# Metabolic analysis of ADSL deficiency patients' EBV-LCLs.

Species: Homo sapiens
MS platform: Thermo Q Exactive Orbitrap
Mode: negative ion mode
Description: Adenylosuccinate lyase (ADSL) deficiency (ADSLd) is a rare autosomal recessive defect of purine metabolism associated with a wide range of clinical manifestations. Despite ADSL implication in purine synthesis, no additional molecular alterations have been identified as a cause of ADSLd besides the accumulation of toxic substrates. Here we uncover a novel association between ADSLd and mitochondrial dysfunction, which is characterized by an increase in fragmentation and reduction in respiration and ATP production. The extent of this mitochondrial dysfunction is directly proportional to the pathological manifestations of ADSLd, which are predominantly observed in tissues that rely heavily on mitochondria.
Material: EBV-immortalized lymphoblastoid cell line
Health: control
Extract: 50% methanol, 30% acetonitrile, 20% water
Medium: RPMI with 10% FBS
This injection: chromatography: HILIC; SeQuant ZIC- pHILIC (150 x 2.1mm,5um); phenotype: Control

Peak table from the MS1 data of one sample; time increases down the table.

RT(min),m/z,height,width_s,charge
14.08,140.919,2.3e5,272,-
14.08,156.067,1.1e5,318,-
14.10,235.954,2.1e5,97,-
14.10,94.993,1.9e5,44,-
14.10,313.932,9.1e4,95,-
14.10,188.093,6.4e4,222,-
14.13,123.902,3.6e5,66,-
14.13,579.028,2.8e5,10,1
14.15,142.917,2.3e5,125,-
14.17,102.056,7.4e5,19,-
14.17,117.929,6.4e5,5,-
14.17,134.895,5.8e5,5,-
14.17,114.934,3.0e5,5,-
14.17,118.927,1.8e5,5,-
14.19,85.030,2.9e5,32,-
14.21,98.025,4.5e5,28,-
14.21,94.993,2.0e5,6,-
14.23,293.176,1.1e5,307,-
14.23,366.857,6.7e4,67,-
14.25,78.959,4.3e5,5,-
14.25,239.140,4.1e5,301,-
14.25,224.916,3.0e5,152,-
14.25,192.920,1.3e5,192,-
14.25,219.141,5.9e4,22,-
14.30,94.993,2.6e5,8,-
14.30,118.918,1.4e5,24,-
14.30,219.164,9.0e4,97,-
14.32,164.035,1.7e5,260,-
14.34,78.919,2.7e5,5,-
14.34,94.992,1.9e5,6,-
14.34,193.072,8.6e4,227,-
14.36,95.980,3.4e5,36,-
14.36,481.978,1.4e5,43,-
14.40,73.030,4.0e5,11,-
14.42,78.919,3.1e5,17,-
14.42,96.977,2.3e5,10,-
14.42,264.909,1.9e5,221,-
14.44,76.970,2.2e5,6,-
14.44,126.905,1.8e5,310,-
14.44,125.900,1.2e5,31,-
14.47,134.047,4.4e5,18,1
14.49,78.959,4.1e5,13,-
14.49,87.009,2.9e5,6,-
14.49,131.083,1.3e5,14,-
14.55,96.978,2.2e5,8,-
14.59,125.900,1.3e5,32,-
14.61,76.970,2.3e5,12,-
14.64,143.108,9.2e5,17,-
14.64,117.929,7.5e5,5,-
14.64,123.947,7.4e5,17,-
14.64,144.976,6.8e5,46,-
14.64,134.895,4.1e5,5,-
14.64,115.040,4.0e5,5,-
14.64,114.934,3.3e5,5,-
14.64,118.927,1.9e5,5,-
14.64,178.844,1.1e5,5,-
14.66,94.993,2.8e5,24,-
14.68,85.030,2.8e5,5,-
14.70,102.056,6.9e5,19,-
14.70,105.936,5.2e5,28,-
14.70,115.040,4.4e5,9,-
14.70,134.047,4.1e5,18,-
14.70,87.009,3.0e5,41,-
14.74,192.911,3.4e5,23,-
14.74,196.903,2.6e5,23,-
14.74,134.895,2.2e5,5,-
14.74,338.989,9.2e4,122,-
14.74,153.092,6.1e4,109,-
14.79,76.970,2.0e5,15,-
14.79,209.009,5.9e4,15,-
14.81,102.056,6.9e5,15,-
14.83,94.993,3.3e5,5,-
14.85,320.063,6.5e5,10,1
14.85,80.917,3.5e5,13,-
14.85,78.919,2.9e5,14,-
14.85,238.128,1.5e5,308,-
14.85,302.052,1.4e5,9,-
14.85,521.984,9.1e4,42,-
14.98,85.030,2.8e5,23,-
14.98,142.051,2.7e5,172,-
14.98,137.036,8.1e4,307,-
14.98,122.994,5.9e4,13,-
15.00,78.919,3.1e5,9,-
15.04,115.040,3.9e5,6,-
15.06,129.092,5.6e5,19,-
15.13,98.025,3.9e5,16,-
15.13,95.980,3.4e5,34,-
15.13,94.993,3.4e5,14,-
15.13,78.959,2.8e5,9,-
15.13,219.186,7.9e4,15,-
15.15,73.030,3.8e5,38,-
15.15,258.892,1.1e5,177,-
15.17,80.917,3.2e5,15,-
15.17,125.900,1.1e5,24,-
15.19,78.919,2.8e5,15,-
15.19,76.970,2.2e5,24,-
15.23,121.030,8.2e5,92,-
15.25,115.040,4.1e5,8,-
15.25,280.874,8.9e4,189,-
15.25,196.867,8.0e4,168,-
15.27,144.976,8.6e5,14,-
15.27,105.936,7.9e5,13,-
15.27,134.895,4.3e5,5,-
15.27,80.012,4.3e5,82,-
15.27,114.934,3.6e5,5,-
15.27,78.959,3.1e5,15,-
15.27,99.926,2.4e5,5,-
15.27,96.977,2.4e5,11,-
15.27,118.927,2.3e5,5,-
15.27,232.925,1.8e5,128,-
15.27,187.906,7.4e4,9,-
15.32,80.917,3.3e5,15,-
15.34,222.765,9.2e4,10,-
15.34,178.815,8.9e4,9,-
15.34,224.763,8.3e4,8,-
15.36,102.056,6.3e5,5,-
15.36,78.919,2.8e5,8,-
15.38,107.934,2.7e5,285,-
15.38,145.098,2.5e5,13,-
15.38,76.970,2.1e5,42,-
15.40,85.030,2.7e5,15,-
15.42,102.056,6.5e5,22,-
15.42,123.902,3.7e5,75,-
15.42,194.869,8.7e4,94,-
15.44,78.919,3.0e5,5,-
15.47,115.040,4.3e5,9,-
15.47,80.012,2.9e5,14,-
15.47,219.187,8.8e4,24,-
15.49,94.993,3.9e5,13,-
15.49,87.009,2.7e5,16,-
15.51,105.936,5.7e5,34,-
15.51,101.024,4.0e5,150,-
15.53,125.900,1.3e5,27,-
15.53,170.082,7.1e4,279,-
15.55,219.164,9.6e4,120,-
15.57,142.917,2.1e5,105,-
15.59,129.092,5.2e5,20,-
15.59,78.919,2.8e5,15,-
15.59,125.900,1.2e5,13,-
15.61,80.917,3.0e5,32,-
15.61,87.009,2.5e5,6,-
15.61,219.185,8.3e4,25,-
15.63,94.993,4.2e5,17,-
15.66,78.959,2.2e5,5,-
15.66,83.036,9.7e4,245,-
15.68,115.040,4.2e5,19,-
15.68,176.817,1.2e5,18,-
15.68,180.813,9.8e4,13,-
15.74,129.092,5.1e5,19,-
15.74,173.957,1.6e5,203,1
15.76,174.955,1.1e5,190,-
15.76,123.947,8.2e4,13,-
15.78,98.025,3.8e5,53,-
15.78,85.030,2.7e5,8,-
15.80,95.980,3.4e5,30,-
15.80,131.083,3.1e5,14,-
15.80,195.086,2.5e5,13,-
15.80,235.079,7.8e4,14,-
15.80,315.046,5.8e4,6,-
15.83,154.947,2.0e5,198,-
15.83,174.102,6.2e4,13,-
15.85,102.056,6.2e5,8,-
15.85,125.900,1.1e5,20,-
15.87,87.009,2.7e5,23,-
15.89,115.040,4.3e5,10,-
15.91,144.976,7.3e5,23,-
15.91,73.030,3.8e5,20,-
15.91,85.030,2.7e5,11,-
15.91,238.892,1.3e5,11,-
15.95,102.056,6.0e5,6,-
16.00,80.012,3.1e5,15,-
16.00,78.919,2.5e5,17,-
16.02,125.900,1.2e5,19,-
16.02,122.994,5.9e4,11,-
16.04,129.092,4.7e5,5,-
16.04,115.040,3.8e5,5,-
16.06,85.030,2.9e5,17,-
16.08,105.936,5.4e5,18,-
16.08,178.815,2.1e5,10,-
16.08,222.765,1.7e5,5,-
16.08,224.763,9.8e4,28,-
16.08,220.767,6.8e4,6,-
16.10,115.040,4.1e5,8,-
16.10,219.187,9.2e4,45,-
16.12,80.012,2.8e5,8,-
16.16,76.970,2.1e5,57,-
16.16,103.015,6.2e4,222,-
16.19,78.919,2.7e5,26,-
16.21,80.012,3.1e5,13,-
16.23,94.993,4.9e5,22,-
16.25,346.845,8.9e4,189,-
16.27,129.092,5.3e5,17,-
16.27,73.030,3.8e5,18,-
16.29,318.858,2.3e5,15,-
16.33,125.900,1.1e5,15,-
16.36,73.030,3.7e5,33,-
16.36,95.980,3.2e5,41,-
16.38,102.056,6.1e5,25,-
16.38,87.009,2.9e5,59,-
16.42,80.012,3.5e5,26,-
16.42,80.917,3.2e5,43,-
16.42,85.030,2.8e5,28,-
16.44,143.108,8.5e5,9,-
16.46,115.040,4.2e5,17,-
16.48,102.056,6.1e5,14,-
16.48,94.993,5.5e5,18,-
16.48,99.926,2.8e5,9,-
16.53,78.959,1.7e5,94,-
16.57,123.946,2.0e5,5,-
16.61,129.092,5.0e5,8,-
16.61,125.900,1.2e5,37,-
16.63,78.919,2.9e5,13,-
16.72,134.961,2.0e5,282,-
16.74,129.092,4.8e5,10,-
16.78,144.975,8.2e5,37,-
16.82,255.901,6.0e4,52,-
16.87,143.108,8.9e5,6,-
16.91,105.936,5.3e5,36,-
16.91,78.919,2.7e5,19,-
16.93,96.978,2.2e5,13,-
16.97,80.917,3.1e5,26,-
16.97,172.970,6.5e4,135,-
16.99,121.030,8.2e5,107,-
16.99,98.025,3.9e5,37,-
16.99,85.030,2.7e5,21,-
17.02,94.993,6.6e5,12,-
17.02,95.980,3.0e5,32,-
17.04,146.966,3.9e5,196,-
17.06,195.906,8.6e5,5,-
17.06,99.926,4.2e5,5,-
17.06,272.884,3.5e5,5,-
17.06,192.911,2.7e5,5,-
17.06,114.934,2.2e5,5,-
17.06,196.904,2.1e5,5,-
17.06,76.970,1.7e5,46,-
17.06,144.916,1.1e5,5,-
17.06,118.927,1.1e5,5,-
17.06,273.883,6.5e4,15,-
17.12,114.938,6.6e4,196,-
17.14,102.056,6.7e5,26,-
17.14,105.936,4.8e5,10,-
17.14,96.977,2.1e5,19,-
17.19,98.025,3.9e5,121,-
17.21,123.946,1.4e5,6,-
17.27,102.056,6.1e5,9,-
17.27,78.919,2.8e5,19,-
17.27,115.004,7.5e4,63,-
17.29,73.030,3.7e5,19,-
17.36,73.030,3.8e5,14,-
17.38,143.108,9.2e5,56,-
17.38,95.980,3.2e5,41,-
17.38,80.917,3.1e5,17,-
17.38,220.767,5.8e4,8,-
17.42,129.092,4.9e5,11,-
17.42,74.994,1.6e5,242,-
17.42,219.187,9.6e4,66,-
17.46,118.009,6.0e4,77,-
17.48,120.972,1.8e5,135,-
17.51,94.993,7.3e5,24,-
17.51,219.186,8.1e4,14,-
17.53,320.875,6.2e4,20,-
17.55,102.056,5.9e5,11,-
17.57,129.092,4.9e5,9,-
17.59,125.900,1.3e5,65,-
17.67,102.056,6.6e5,8,-
17.67,142.051,1.9e5,9,-
17.72,140.978,3.0e5,31,-
17.72,160.949,7.4e4,48,-
17.74,101.981,9.9e4,75,-
17.76,94.993,6.5e5,6,-
17.76,80.917,2.3e5,22,-
17.78,105.936,5.3e5,6,-
17.80,123.902,4.2e5,94,-
17.80,125.900,1.3e5,15,-
17.80,99.009,6.5e4,11,-
17.84,94.993,6.9e5,15,-
17.84,102.056,5.7e5,10,-
17.84,417.856,9.9e4,19,-
17.84,219.187,8.1e4,11,-
17.87,125.900,1.3e5,9,-
17.89,96.988,8.2e5,6,-
17.89,129.056,3.6e5,40,-
17.89,142.051,2.2e5,16,-
17.91,107.934,2.8e5,57,-
17.91,160.849,7.7e4,87,-
17.93,180.958,2.2e5,20,-
17.93,100.975,1.5e5,8,-
17.93,206.047,7.7e4,15,-
17.93,130.964,6.4e4,26,-
17.95,222.915,7.9e5,29,-
17.95,500.816,8.4e4,10,-
17.95,169.066,7.9e4,4,-
17.97,143.108,9.0e5,30,-
17.97,158.944,3.9e5,29,-
17.97,200.933,8.1e4,18,-
17.99,102.056,7.0e5,37,-
17.99,436.845,1.4e5,7,-
18.01,262.908,5.7e5,25,-
18.01,328.880,4.6e5,20,-
18.01,200.958,2.2e5,29,-
18.01,118.952,1.8e5,6,-
18.01,162.972,1.4e5,19,-
18.01,140.966,1.4e5,26,-
18.01,144.981,1.2e5,7,-
18.01,372.894,8.8e4,5,-
18.01,158.989,6.2e4,15,-
18.03,163.963,8.8e5,18,-
18.03,115.040,4.4e5,71,-
18.03,224.916,4.1e5,23,-
18.03,394.851,3.4e5,18,-
18.03,165.973,3.0e5,19,-
18.03,147.963,2.7e5,19,-
18.03,166.950,1.8e5,14,-
18.03,246.930,1.7e5,24,-
18.03,526.843,1.5e5,7,-
18.03,188.948,1.4e5,9,-
18.03,537.833,1.3e5,11,-
18.05,296.919,8.6e5,15,-
18.05,277.925,4.6e5,13,-
18.05,771.743,2.5e5,6,-
18.05,188.930,2.4e5,15,-
18.05,264.909,2.4e5,20,-
18.05,311.892,2.3e5,11,-
18.05,99.006,1.9e5,10,-
18.05,124.983,1.6e5,13,-
18.05,696.780,1.3e5,7,-
18.05,258.909,1.3e5,14,-
18.05,574.821,1.2e5,11,-
18.05,122.954,7.4e4,15,-
18.05,325.904,6.7e4,12,-
18.05,352.894,6.4e4,10,-
18.07,559.815,5.2e5,10,-
18.07,145.984,4.4e5,21,-
18.07,402.884,4.3e5,15,-
18.07,652.790,3.9e5,11,-
18.07,453.851,3.6e5,10,-
18.07,227.948,3.6e5,16,-
18.07,291.896,3.5e5,16,-
18.07,665.780,3.4e5,14,-
18.07,162.979,2.7e5,11,-
18.07,208.954,2.6e5,11,-
18.07,128.981,2.5e5,15,-
18.07,344.878,2.4e5,18,-
18.07,416.900,2.2e5,7,-
18.07,162.969,2.1e5,18,-
18.07,654.790,2.1e5,9,-
18.07,162.941,2.1e5,11,-
18.07,632.794,1.8e5,15,-
18.07,237.933,1.6e5,18,-
18.07,228.964,1.6e5,11,-
18.07,228.900,1.6e5,10,-
18.07,228.947,1.5e5,11,-
18.07,303.910,1.5e5,7,-
18.07,142.982,1.3e5,19,-
18.07,465.856,7.2e4,11,-
18.07,138.999,6.4e4,18,-
18.09,168.973,8.8e5,20,-
18.09,718.762,7.9e5,13,-
18.09,171.960,7.6e5,19,-
18.09,187.955,6.0e5,18,-
18.09,293.920,5.5e5,14,1
18.09,204.971,5.4e5,16,-
18.09,590.816,5.3e5,13,-
18.09,270.943,5.0e5,14,-
18.09,368.384,4.8e5,11,2
18.09,401.370,3.8e5,11,-
18.09,359.892,3.7e5,15,-
18.09,468.856,3.2e5,14,-
18.09,253.927,3.1e5,19,-
18.09,82.974,2.5e5,13,-
18.09,376.907,2.4e5,10,-
18.09,685.776,2.4e5,12,-
18.09,330.881,2.2e5,11,-
18.09,399.884,2.2e5,13,-
18.09,364.874,2.2e5,13,-
18.09,295.406,2.1e5,9,-
18.09,802.744,2.1e5,14,-
18.09,434.844,2.0e5,21,-
18.09,196.936,1.9e5,28,-
18.09,579.811,1.8e5,11,-
18.09,601.805,1.7e5,9,-
18.09,526.827,1.6e5,6,-
18.09,100.002,1.4e5,13,-
18.09,180.926,1.4e5,7,-
18.09,652.815,8.4e4,11,-
18.09,758.754,7.7e4,11,-
18.12,164.964,7.0e5,18,-
18.12,250.940,6.9e5,18,-
18.12,150.962,6.3e5,19,-
18.12,314.900,6.2e5,13,-
18.12,389.878,5.9e5,10,-
18.12,348.388,5.7e5,13,-
18.12,431.869,4.4e5,11,-
18.12,343.897,4.4e5,14,-
18.12,473.860,2.4e5,10,-
18.12,340.909,1.4e5,8,-
18.12,191.950,1.4e5,9,-
18.12,613.299,1.4e5,5,-
18.12,738.761,1.4e5,15,-
18.12,630.834,1.4e5,5,-
